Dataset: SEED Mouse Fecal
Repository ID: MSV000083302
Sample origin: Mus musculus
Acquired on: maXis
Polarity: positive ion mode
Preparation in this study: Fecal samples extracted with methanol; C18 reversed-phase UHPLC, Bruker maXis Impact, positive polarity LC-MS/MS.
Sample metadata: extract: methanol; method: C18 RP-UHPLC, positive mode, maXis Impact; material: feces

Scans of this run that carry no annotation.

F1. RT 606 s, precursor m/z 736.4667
{"mzs": [115.0705, 117.0864, 123.0377, 133.0802, 137.0529, 157.1174, 175.1266, 197.0708, 255.1115, 736.4653], "intensities": [143, 224, 224, 136, 138, 133, 145, 164, 128, 9999]}

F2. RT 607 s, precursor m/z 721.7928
{"mzs": [117.0860, 123.0373, 133.0809, 175.1265, 329.1460, 718.9421, 719.1930, 719.4362, 719.6903, 721.7892], "intensities": [191, 170, 220, 198, 200, 219, 212, 305, 181, 9999]}

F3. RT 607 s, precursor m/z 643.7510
{"mzs": [123.0370, 137.0524, 181.0774, 193.0752, 197.0708, 209.0693, 255.1098, 329.1456, 447.2765, 643.7444], "intensities": [635, 528, 352, 303, 511, 403, 330, 564, 307, 9999]}

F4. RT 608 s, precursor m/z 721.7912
{"mzs": [117.0882, 123.0378, 137.0525, 175.1261, 197.0711, 329.1445, 447.2773, 719.1909, 719.4400, 721.7893], "intensities": [189, 264, 166, 163, 192, 184, 153, 182, 231, 9999]}

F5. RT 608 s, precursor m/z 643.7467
{"mzs": [117.0873, 123.0369, 137.0516, 181.0773, 197.0713, 209.0716, 329.1441, 389.2370, 447.2718, 643.7433], "intensities": [230, 516, 254, 248, 323, 276, 344, 264, 241, 9999]}

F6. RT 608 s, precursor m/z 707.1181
{"mzs": [117.0868, 123.0377, 175.1270, 197.0717, 233.1658, 255.1124, 329.1464, 385.1692, 447.2770, 707.1146], "intensities": [311, 292, 210, 248, 170, 175, 215, 181, 179, 9999]}

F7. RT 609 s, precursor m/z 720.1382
{"mzs": [117.0873, 123.0381, 197.0715, 432.2565, 447.2775, 490.2908, 505.3120, 716.4449, 716.7803, 717.1097], "intensities": [9564, 9999, 6103, 5219, 5497, 6288, 6962, 8017, 7817, 7529]}

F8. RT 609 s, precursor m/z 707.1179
{"mzs": [117.0874, 123.0376, 175.1267, 181.0771, 197.0704, 255.1112, 329.1448, 447.2746, 505.3152, 707.1155], "intensities": [259, 287, 159, 145, 131, 154, 177, 150, 139, 9999]}

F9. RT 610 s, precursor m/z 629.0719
{"mzs": [117.0867, 123.0374, 255.1125, 329.1463, 389.2386, 447.2751, 563.3546, 627.3828, 627.5095, 629.0692], "intensities": [323, 443, 272, 363, 302, 342, 310, 366, 341, 9999]}

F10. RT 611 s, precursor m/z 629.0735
{"mzs": [123.0374, 175.1272, 181.0786, 329.1465, 389.2400, 409.2520, 447.2790, 505.3193, 627.5122, 629.0718], "intensities": [290, 220, 233, 229, 324, 195, 314, 355, 320, 9999]}

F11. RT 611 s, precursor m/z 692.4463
{"mzs": [117.0877, 123.0376, 197.0715, 209.0725, 255.1132, 329.1466, 446.2707, 447.2795, 475.2910, 692.4434], "intensities": [267, 231, 174, 156, 161, 321, 152, 216, 162, 9999]}

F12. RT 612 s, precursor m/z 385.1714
{"mzs": [121.0586, 123.0381, 123.0775, 137.0525, 181.0768, 183.0571, 197.0732, 237.1028, 255.1133, 295.1393], "intensities": [3737, 6113, 2075, 2795, 2680, 5122, 2937, 2300, 9999, 2364]}

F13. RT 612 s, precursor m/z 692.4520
{"mzs": [117.0881, 123.0388, 137.0538, 175.1283, 197.0734, 255.1123, 447.2775, 475.2959, 621.4019, 692.4492], "intensities": [193, 169, 124, 169, 162, 127, 153, 127, 126, 9999]}

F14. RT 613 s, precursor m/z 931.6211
{"mzs": [117.0889, 389.2461, 447.2813, 563.3635, 621.4044, 679.4427, 737.4849, 795.5243, 929.9437, 931.6191], "intensities": [171, 172, 219, 209, 226, 208, 207, 238, 186, 9999]}

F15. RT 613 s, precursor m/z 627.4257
{"mzs": [117.0886, 123.0390, 197.0734, 389.2409, 438.2779, 447.2808, 505.3218, 563.3622, 621.4036, 624.0151], "intensities": [5273, 7875, 5864, 8119, 9750, 9999, 7743, 6386, 7577, 6694]}

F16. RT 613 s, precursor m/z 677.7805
{"mzs": [123.0398, 175.1296, 329.1504, 447.2818, 674.9223, 675.1721, 675.4232, 675.6744, 675.9283, 677.7743], "intensities": [393, 333, 367, 336, 645, 1218, 1016, 540, 301, 9999]}

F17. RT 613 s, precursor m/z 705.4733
{"mzs": [123.0387, 197.0750, 255.1153, 447.2828, 671.3663, 702.4460, 702.9549, 703.2020, 703.3931, 703.4580], "intensities": [6825, 4753, 5356, 4519, 9999, 4980, 5795, 7455, 5605, 8217]}

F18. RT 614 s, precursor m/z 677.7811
{"mzs": [99.0792, 117.0896, 175.1293, 197.0748, 453.2834, 674.9238, 675.1790, 675.4285, 675.6798, 677.7787], "intensities": [217, 257, 241, 267, 218, 424, 767, 572, 335, 9999]}

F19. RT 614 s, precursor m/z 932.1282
{"mzs": [175.1309, 505.3270, 563.3655, 621.4092, 679.4513, 737.4880, 795.5237, 877.8974, 930.6198, 932.1279], "intensities": [147, 183, 162, 217, 218, 204, 171, 150, 209, 9999]}

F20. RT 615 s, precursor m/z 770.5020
{"mzs": [99.0785, 117.0900, 133.0832, 137.0550, 177.1097, 181.0804, 195.0970, 197.0763, 389.2411, 770.5013], "intensities": [121, 118, 128, 168, 136, 133, 117, 110, 130, 9999]}

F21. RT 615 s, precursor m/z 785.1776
{"mzs": [117.0902, 123.0398, 137.0531, 197.0740, 209.0735, 237.1068, 505.3249, 621.4014, 783.6417, 785.1766], "intensities": [143, 287, 162, 206, 153, 144, 171, 147, 144, 9999]}

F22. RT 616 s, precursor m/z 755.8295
{"mzs": [89.0587, 117.0893, 123.0392, 133.0843, 137.0549, 157.1198, 175.1301, 255.1166, 267.1159, 755.8276], "intensities": [118, 128, 159, 188, 116, 118, 132, 130, 119, 9999]}

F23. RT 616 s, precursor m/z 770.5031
{"mzs": [117.0887, 123.0393, 133.0846, 157.1192, 175.1295, 197.0766, 253.0997, 255.1174, 505.3107, 770.5031], "intensities": [141, 259, 176, 153, 131, 156, 138, 130, 173, 9999]}

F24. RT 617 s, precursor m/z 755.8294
{"mzs": [89.0599, 117.0896, 123.0406, 133.0852, 137.0566, 175.1305, 181.0792, 197.0749, 447.2838, 755.8280], "intensities": [113, 124, 165, 184, 129, 125, 110, 125, 120, 9999]}

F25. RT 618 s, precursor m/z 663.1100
{"mzs": [117.0889, 123.0392, 137.0563, 181.0818, 197.0756, 255.1154, 329.1526, 389.2451, 447.2849, 663.1052], "intensities": [211, 340, 192, 239, 275, 292, 245, 192, 200, 9999]}

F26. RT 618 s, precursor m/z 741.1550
{"mzs": [117.0897, 123.0391, 133.0842, 157.1193, 175.1313, 181.0825, 209.0763, 461.2871, 739.4847, 741.1537], "intensities": [123, 199, 147, 121, 108, 120, 107, 106, 133, 9999]}

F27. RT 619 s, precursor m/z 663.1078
{"mzs": [117.0889, 123.0409, 137.0563, 181.0802, 197.0766, 329.1541, 375.2299, 431.2754, 621.4100, 663.1061], "intensities": [174, 244, 174, 222, 221, 199, 223, 172, 186, 9999]}

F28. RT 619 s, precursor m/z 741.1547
{"mzs": [117.0904, 123.0405, 133.0842, 255.1169, 389.2435, 447.2869, 505.3255, 739.3821, 739.4863, 741.1542], "intensities": [167, 163, 119, 87, 87, 90, 98, 88, 134, 9999]}

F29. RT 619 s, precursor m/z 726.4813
{"mzs": [123.0401, 137.0551, 181.0810, 197.0790, 209.0758, 255.1160, 468.2923, 722.9634, 723.4586, 726.4780], "intensities": [222, 153, 253, 168, 170, 147, 161, 204, 235, 9999]}

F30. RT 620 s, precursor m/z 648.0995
{"mzs": [117.0896, 123.0396, 181.0800, 197.0774, 255.1169, 329.1526, 438.2800, 447.2864, 505.3300, 648.0960], "intensities": [238, 314, 247, 326, 291, 435, 344, 338, 276, 9999]}

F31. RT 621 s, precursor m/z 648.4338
{"mzs": [117.0897, 197.0753, 329.1556, 389.2463, 409.2616, 438.2831, 447.2858, 467.3003, 505.3283, 648.4316], "intensities": [206, 195, 297, 274, 259, 194, 338, 201, 285, 9999]}

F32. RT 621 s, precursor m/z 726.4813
{"mzs": [117.0897, 123.0400, 133.0845, 137.0550, 175.1294, 181.0816, 329.1531, 679.4459, 723.4706, 726.4794], "intensities": [249, 172, 154, 130, 167, 165, 130, 128, 127, 9999]}

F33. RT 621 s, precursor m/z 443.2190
{"mzs": [123.0402, 137.0560, 177.0850, 181.0821, 183.0610, 197.0760, 209.0746, 223.0923, 237.1091, 255.1181], "intensities": [9999, 3025, 2514, 4990, 3488, 4077, 3488, 2649, 4191, 5869]}

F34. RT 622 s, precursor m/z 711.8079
{"mzs": [117.0897, 123.0404, 157.1195, 181.0827, 197.0770, 209.0764, 237.1052, 389.2388, 447.2851, 711.8042], "intensities": [253, 290, 172, 160, 178, 202, 209, 154, 264, 9999]}

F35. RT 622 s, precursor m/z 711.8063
{"mzs": [115.0743, 117.0900, 123.0401, 133.0843, 137.0555, 181.0825, 197.0755, 447.2850, 505.3279, 711.8046], "intensities": [148, 193, 217, 155, 148, 133, 146, 187, 165, 9999]}

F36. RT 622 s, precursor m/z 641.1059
{"mzs": [351.2203, 380.2393, 389.2443, 409.2614, 409.7616, 438.2821, 447.2868, 467.3019, 496.3242, 505.3266], "intensities": [5346, 7338, 6703, 7958, 5825, 9999, 8691, 8564, 5585, 6586]}

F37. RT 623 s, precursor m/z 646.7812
{"mzs": [123.0408, 329.1537, 389.2465, 409.2633, 438.2809, 447.2876, 467.3002, 505.3282, 563.3708, 621.4141], "intensities": [4404, 7572, 6894, 5917, 5331, 9999, 4907, 7172, 5742, 5673]}

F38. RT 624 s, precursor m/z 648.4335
{"mzs": [117.0902, 380.2412, 389.2469, 409.2626, 438.2823, 447.2886, 505.3288, 563.3715, 621.4128, 648.4330], "intensities": [172, 173, 196, 202, 183, 254, 202, 164, 205, 9999]}

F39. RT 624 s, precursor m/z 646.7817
{"mzs": [329.1555, 389.2474, 409.2608, 438.2853, 438.7838, 447.2886, 467.3033, 505.3283, 563.3712, 621.4099], "intensities": [7167, 9355, 9633, 6464, 5844, 8266, 7607, 7309, 9408, 9999]}

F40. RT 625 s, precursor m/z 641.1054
{"mzs": [380.2409, 389.2458, 409.2610, 438.2820, 447.2871, 467.3031, 467.8065, 496.3249, 505.3267, 621.4114], "intensities": [5771, 8188, 9770, 9018, 9999, 8031, 5131, 7367, 6371, 5146]}

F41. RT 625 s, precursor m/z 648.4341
{"mzs": [380.2421, 389.2455, 409.2604, 438.2851, 447.2870, 496.3266, 505.3316, 563.3698, 621.4094, 648.4332], "intensities": [133, 209, 191, 147, 249, 143, 200, 174, 202, 9999]}

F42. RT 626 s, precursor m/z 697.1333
{"mzs": [117.0898, 123.0404, 137.0565, 209.0752, 409.2609, 419.2604, 447.2870, 563.3665, 679.4548, 697.1306], "intensities": [248, 236, 151, 139, 140, 144, 171, 142, 140, 9999]}

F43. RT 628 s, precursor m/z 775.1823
{"mzs": [117.0905, 123.0410, 133.0842, 137.0565, 181.0817, 255.1207, 447.2921, 577.3654, 773.3571, 775.1804], "intensities": [131, 210, 162, 121, 145, 102, 106, 99, 101, 9999]}

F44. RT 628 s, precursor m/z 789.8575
{"mzs": [123.0410, 133.0849, 137.0566, 177.1111, 181.0824, 195.0992, 255.1201, 621.4021, 787.5099, 789.8547], "intensities": [162, 187, 219, 151, 156, 161, 145, 175, 162, 9999]}

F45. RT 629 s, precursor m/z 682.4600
{"mzs": [117.0901, 123.0406, 137.0558, 197.0771, 209.0775, 678.9411, 679.1891, 679.4482, 680.9536, 682.4584], "intensities": [395, 382, 275, 358, 265, 467, 273, 266, 339, 9999]}

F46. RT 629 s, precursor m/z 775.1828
{"mzs": [117.0913, 123.0407, 175.1314, 181.0825, 197.0767, 209.0761, 255.1176, 425.2641, 773.3758, 775.1817], "intensities": [160, 149, 110, 109, 148, 142, 133, 123, 109, 9999]}

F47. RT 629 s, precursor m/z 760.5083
{"mzs": [89.0602, 123.0414, 133.0850, 137.0569, 181.0825, 195.0979, 197.0766, 223.0914, 758.9942, 760.5059], "intensities": [151, 186, 106, 107, 99, 133, 141, 120, 102, 9999]}

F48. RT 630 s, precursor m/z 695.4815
{"mzs": [123.0415, 137.0566, 181.0830, 195.0977, 197.0779, 209.0756, 255.1184, 329.1546, 453.2919, 693.4536], "intensities": [9999, 7514, 4724, 4638, 4846, 5859, 4714, 5903, 4863, 4057]}

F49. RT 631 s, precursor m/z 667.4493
{"mzs": [117.0900, 123.0412, 137.0566, 380.2443, 389.2503, 409.2658, 447.2905, 467.3061, 505.3365, 667.4473], "intensities": [226, 412, 192, 219, 287, 216, 307, 228, 218, 9999]}

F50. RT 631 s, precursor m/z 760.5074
{"mzs": [117.0913, 123.0410, 137.0578, 197.0779, 255.1187, 329.1540, 439.2778, 519.3289, 526.3392, 760.5070], "intensities": [136, 184, 97, 95, 102, 90, 94, 128, 98, 9999]}

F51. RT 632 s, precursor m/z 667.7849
{"mzs": [123.0415, 181.0838, 389.2492, 409.2634, 438.2857, 447.2912, 467.3061, 505.3309, 621.4184, 667.7838], "intensities": [181, 163, 220, 209, 235, 288, 217, 242, 184, 9999]}

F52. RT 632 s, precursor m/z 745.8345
{"mzs": [117.0906, 123.0411, 137.0568, 195.0987, 197.0767, 255.1200, 438.2810, 526.3392, 743.6122, 745.8322], "intensities": [124, 184, 138, 129, 156, 124, 115, 109, 129, 9999]}

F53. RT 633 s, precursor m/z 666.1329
{"mzs": [123.0417, 380.2463, 389.2498, 409.2664, 438.2883, 447.2891, 467.3066, 496.3269, 505.3310, 621.4135], "intensities": [4589, 5864, 7450, 5849, 7079, 9999, 4768, 5912, 5986, 7480]}

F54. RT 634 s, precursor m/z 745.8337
{"mzs": [123.0415, 197.0763, 255.1183, 329.1554, 409.2650, 438.2839, 439.2755, 497.3151, 743.6119, 745.8330], "intensities": [122, 108, 113, 114, 104, 108, 107, 108, 115, 9999]}

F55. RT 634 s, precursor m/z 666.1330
{"mzs": [380.2440, 389.2492, 409.2645, 438.2848, 447.2899, 467.3058, 496.3280, 505.3344, 563.3740, 621.4150], "intensities": [5009, 9999, 7275, 8256, 9750, 6904, 7958, 8178, 5688, 7123]}

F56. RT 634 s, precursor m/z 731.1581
{"mzs": [123.0417, 181.0825, 195.0974, 197.0776, 329.1571, 728.4872, 728.7368, 728.9844, 729.6107, 731.1577], "intensities": [182, 172, 163, 155, 175, 214, 203, 273, 141, 9999]}

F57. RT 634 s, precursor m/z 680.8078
{"mzs": [123.0419, 137.0579, 181.0832, 197.0794, 329.1551, 438.2877, 621.4182, 678.4396, 678.6856, 678.9390], "intensities": [9999, 5366, 5366, 5063, 4917, 5903, 5175, 6279, 5722, 5029]}

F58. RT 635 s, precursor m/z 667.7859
{"mzs": [389.2496, 409.2670, 438.2867, 447.2931, 467.3062, 496.3281, 505.3307, 563.3749, 621.4149, 667.7854], "intensities": [160, 173, 192, 196, 185, 134, 151, 150, 153, 9999]}

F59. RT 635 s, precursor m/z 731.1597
{"mzs": [117.0908, 123.0405, 137.0573, 388.2419, 728.4800, 728.7368, 728.9901, 729.2333, 729.6025, 731.1588], "intensities": [116, 144, 114, 117, 125, 278, 181, 136, 124, 9999]}

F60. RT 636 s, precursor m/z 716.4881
{"mzs": [123.0417, 181.0839, 255.1203, 329.1545, 667.4471, 667.7880, 668.1219, 713.6052, 714.9673, 716.4838], "intensities": [350, 398, 236, 315, 362, 442, 334, 292, 668, 9999]}

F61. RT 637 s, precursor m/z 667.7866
{"mzs": [380.2457, 389.2504, 409.2659, 438.2875, 447.2935, 467.3046, 505.3322, 563.3770, 621.4170, 667.7862], "intensities": [161, 195, 179, 177, 215, 167, 129, 138, 175, 9999]}

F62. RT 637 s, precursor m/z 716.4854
{"mzs": [123.0417, 137.0572, 175.1327, 209.0789, 329.1559, 447.2927, 667.7855, 713.6067, 714.9679, 716.4836], "intensities": [222, 171, 161, 148, 150, 177, 284, 153, 250, 9999]}

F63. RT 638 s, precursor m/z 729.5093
{"mzs": [123.0422, 137.0576, 195.0986, 389.2509, 438.2869, 446.2837, 504.3207, 505.3309, 621.4195, 727.6167], "intensities": [9999, 7390, 7059, 6914, 7495, 8279, 6350, 6681, 6862, 9813]}

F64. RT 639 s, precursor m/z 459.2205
{"mzs": [123.0421, 137.0573, 181.0835, 183.0627, 195.0991, 197.0777, 255.1185, 269.1365, 457.2426, 457.3435], "intensities": [9999, 5507, 5043, 6498, 2284, 4536, 3789, 3789, 2585, 2685]}

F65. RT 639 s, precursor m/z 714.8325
{"mzs": [117.0902, 123.0416, 197.0791, 329.1567, 389.2525, 424.2697, 447.2907, 667.4525, 667.7908, 679.4573], "intensities": [9557, 9999, 9610, 8685, 8106, 8538, 8238, 8080, 9005, 8106]}

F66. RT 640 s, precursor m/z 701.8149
{"mzs": [123.0425, 137.0575, 197.0802, 209.0810, 255.1227, 329.1590, 385.1852, 431.2782, 699.6024, 701.8134], "intensities": [677, 289, 428, 337, 460, 493, 288, 286, 392, 9999]}

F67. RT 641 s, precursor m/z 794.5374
{"mzs": [89.0613, 117.0932, 123.0432, 133.0871, 181.0846, 197.0792, 237.1101, 255.1212, 454.2802, 794.5382], "intensities": [116, 114, 135, 125, 89, 162, 87, 96, 87, 9999]}

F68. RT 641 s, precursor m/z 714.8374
{"mzs": [123.0423, 137.0574, 181.0842, 195.1005, 197.0777, 209.0794, 237.1117, 255.1233, 329.1584, 511.3354], "intensities": [9999, 6840, 5600, 5805, 6469, 4555, 5580, 6586, 5410, 4492]}

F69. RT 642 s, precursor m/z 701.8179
{"mzs": [123.0437, 137.0587, 197.0806, 211.0969, 255.1225, 329.1608, 438.2906, 679.4725, 699.5919, 701.8163], "intensities": [341, 217, 154, 180, 198, 237, 163, 155, 223, 9999]}

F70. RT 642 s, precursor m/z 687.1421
{"mzs": [117.0926, 123.0421, 137.0583, 329.1594, 438.2901, 447.2971, 467.3090, 679.4627, 685.4415, 687.1409], "intensities": [252, 336, 242, 277, 247, 263, 231, 250, 249, 9999]}

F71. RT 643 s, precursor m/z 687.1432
{"mzs": [123.0429, 380.2490, 409.2704, 438.2942, 447.2976, 467.3134, 679.4675, 685.4499, 685.5834, 687.1417], "intensities": [196, 190, 188, 223, 193, 260, 207, 178, 191, 9999]}

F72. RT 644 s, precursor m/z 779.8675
{"mzs": [117.0929, 123.0432, 133.0881, 137.0583, 193.0856, 197.0821, 432.2731, 496.3397, 776.5266, 779.8671], "intensities": [158, 127, 129, 98, 87, 131, 88, 91, 111, 9999]}

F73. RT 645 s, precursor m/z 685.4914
{"mzs": [380.2507, 389.2543, 409.2718, 438.2933, 447.2979, 467.3140, 496.3337, 505.3409, 621.4250, 679.4675], "intensities": [6952, 7748, 7797, 9789, 8534, 7841, 9032, 7631, 9999, 9052]}

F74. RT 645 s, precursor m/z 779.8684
{"mzs": [123.0433, 137.0597, 197.0817, 255.1235, 403.1987, 403.2539, 432.2771, 519.3415, 548.3601, 779.8679], "intensities": [158, 123, 138, 150, 119, 126, 135, 122, 114, 9999]}

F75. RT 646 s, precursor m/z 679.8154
{"mzs": [380.2516, 389.2573, 409.2716, 438.2936, 438.7936, 447.2984, 467.3134, 496.3362, 505.3409, 525.3587], "intensities": [8422, 6376, 8881, 9975, 4958, 7406, 9999, 7240, 5151, 7280]}

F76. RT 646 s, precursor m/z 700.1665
{"mzs": [123.0435, 181.0862, 197.0806, 209.0809, 255.1223, 329.1590, 341.1603, 385.1887, 621.4262, 697.6332], "intensities": [9999, 5678, 5947, 5195, 5019, 4838, 4838, 5073, 4523, 7182]}

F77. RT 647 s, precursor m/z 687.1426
{"mzs": [380.2497, 389.2552, 409.2718, 438.2935, 447.2991, 467.3142, 496.3366, 621.4224, 679.4670, 687.1428], "intensities": [159, 160, 199, 201, 170, 169, 139, 140, 174, 9999]}

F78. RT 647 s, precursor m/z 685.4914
{"mzs": [380.2513, 389.2568, 409.2720, 438.2932, 447.2998, 467.3137, 496.3346, 563.3828, 621.4254, 679.4703], "intensities": [6557, 8832, 9096, 7787, 9691, 9999, 7143, 6533, 7026, 6938]}

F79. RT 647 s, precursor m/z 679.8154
{"mzs": [351.2283, 380.2505, 389.2558, 409.2718, 438.2936, 447.2976, 467.3136, 496.3334, 505.3425, 525.3554], "intensities": [5048, 6020, 7177, 9999, 8280, 8110, 8378, 7446, 4836, 5327]}

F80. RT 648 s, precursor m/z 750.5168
{"mzs": [117.0925, 123.0425, 181.0866, 197.0813, 255.1206, 329.1616, 389.2568, 447.2968, 701.4828, 750.5162], "intensities": [153, 121, 104, 103, 111, 103, 114, 126, 110, 9999]}

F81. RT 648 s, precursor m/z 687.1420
{"mzs": [389.2550, 409.2713, 438.2931, 447.2983, 467.3130, 496.3353, 505.3409, 621.4251, 679.4678, 687.1418], "intensities": [151, 169, 192, 173, 170, 134, 148, 146, 158, 9999]}

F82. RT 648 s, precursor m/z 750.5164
{"mzs": [117.0925, 123.0427, 255.1249, 387.2016, 417.2690, 467.3098, 475.3090, 504.3305, 737.5117, 750.5156], "intensities": [106, 127, 111, 97, 102, 104, 115, 93, 106, 9999]}

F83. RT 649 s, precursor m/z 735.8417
{"mzs": [123.0442, 137.0585, 181.0852, 211.0964, 237.1129, 255.1221, 686.8077, 687.1412, 687.4764, 735.8398], "intensities": [224, 170, 170, 164, 166, 180, 280, 446, 459, 9999]}

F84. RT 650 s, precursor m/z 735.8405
{"mzs": [123.0435, 137.0596, 197.0808, 255.1250, 329.1633, 686.8090, 687.1447, 687.4765, 687.8090, 735.8404], "intensities": [170, 157, 166, 135, 141, 294, 327, 312, 138, 9999]}

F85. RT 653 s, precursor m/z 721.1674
{"mzs": [123.0439, 137.0589, 255.1247, 329.1608, 403.2028, 718.4792, 718.7280, 718.9808, 719.4857, 721.1671], "intensities": [313, 308, 303, 323, 252, 294, 767, 431, 256, 9999]}

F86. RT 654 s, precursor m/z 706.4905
{"mzs": [123.0420, 137.0590, 209.0805, 255.1239, 329.1630, 447.2992, 686.8040, 687.1431, 687.4800, 706.4905], "intensities": [387, 348, 295, 312, 361, 309, 508, 355, 285, 9999]}

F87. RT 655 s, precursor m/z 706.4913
{"mzs": [117.0930, 123.0442, 137.0587, 181.0874, 329.1626, 389.2527, 438.2940, 447.2976, 467.3151, 706.4914], "intensities": [187, 323, 205, 175, 300, 175, 232, 206, 188, 9999]}

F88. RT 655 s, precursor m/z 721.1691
{"mzs": [117.0932, 123.0427, 197.0808, 255.1241, 467.3124, 518.3511, 718.4789, 718.7311, 718.9819, 721.1672], "intensities": [164, 183, 199, 177, 149, 189, 162, 237, 224, 9999]}

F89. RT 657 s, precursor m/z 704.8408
{"mzs": [117.0932, 380.2560, 389.2568, 409.2727, 438.2932, 447.2976, 467.3143, 496.3388, 525.3600, 679.4716], "intensities": [8202, 9911, 7724, 8324, 7900, 7753, 9999, 7240, 9726, 9682]}

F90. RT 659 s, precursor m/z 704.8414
{"mzs": [389.2577, 409.2725, 438.2938, 447.3017, 467.3159, 496.3389, 505.3419, 525.3549, 563.3863, 679.4731], "intensities": [8095, 9960, 9999, 9023, 9955, 6991, 6171, 7011, 5317, 6205]}

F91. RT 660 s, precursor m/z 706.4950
{"mzs": [380.2519, 409.2746, 438.2969, 447.3012, 467.3171, 496.3359, 505.3463, 621.4278, 679.4722, 706.4949], "intensities": [134, 165, 211, 135, 167, 145, 133, 137, 140, 9999]}

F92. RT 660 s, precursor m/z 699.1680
{"mzs": [117.0931, 380.2498, 409.2743, 438.2961, 447.3000, 467.3165, 467.8205, 496.3369, 525.3615, 679.4774], "intensities": [5410, 6166, 9818, 8871, 7948, 9999, 4477, 6269, 4653, 4543]}

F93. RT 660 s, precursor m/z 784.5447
{"mzs": [123.0448, 137.0605, 195.1041, 197.0827, 409.2714, 467.3159, 496.3309, 526.3519, 526.8544, 784.5452], "intensities": [126, 108, 124, 110, 98, 100, 112, 157, 105, 9999]}

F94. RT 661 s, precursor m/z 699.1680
{"mzs": [380.2539, 389.2590, 409.2747, 438.2958, 447.3037, 467.3177, 496.3400, 505.3448, 525.3605, 554.3839], "intensities": [5961, 5385, 8529, 9999, 6635, 7494, 6235, 4702, 4772, 4519]}

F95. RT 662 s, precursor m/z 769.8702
{"mzs": [117.0933, 123.0437, 137.0591, 181.0862, 209.0830, 388.2524, 409.2704, 475.3192, 562.3736, 769.8701], "intensities": [98, 212, 104, 115, 99, 93, 93, 145, 96, 9999]}

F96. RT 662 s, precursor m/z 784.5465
{"mzs": [123.0447, 175.1373, 181.0868, 193.0871, 197.0831, 237.1147, 387.2091, 467.3173, 526.3572, 784.5456], "intensities": [227, 112, 128, 108, 119, 150, 121, 119, 129, 9999]}

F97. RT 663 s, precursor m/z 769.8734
{"mzs": [123.0437, 137.0601, 197.0843, 209.0838, 438.2949, 475.3190, 504.3357, 533.3603, 767.3745, 769.8727], "intensities": [126, 102, 118, 106, 101, 104, 151, 105, 105, 9999]}

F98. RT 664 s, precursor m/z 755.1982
{"mzs": [117.0936, 123.0443, 137.0608, 197.0839, 395.2619, 706.1631, 706.4991, 706.8321, 707.1617, 755.1966], "intensities": [196, 224, 143, 160, 143, 341, 501, 514, 221, 9999]}

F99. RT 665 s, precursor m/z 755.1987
{"mzs": [123.0444, 137.0610, 193.0885, 329.1668, 438.3011, 482.3288, 706.1622, 706.4975, 706.8352, 755.1984], "intensities": [157, 131, 125, 162, 124, 151, 298, 460, 399, 9999]}

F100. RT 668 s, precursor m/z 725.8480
{"mzs": [123.0451, 197.0838, 447.3052, 685.4546, 686.4543, 706.1634, 706.5032, 722.2458, 722.4939, 725.8475], "intensities": [311, 364, 294, 967, 520, 424, 387, 366, 392, 9999]}
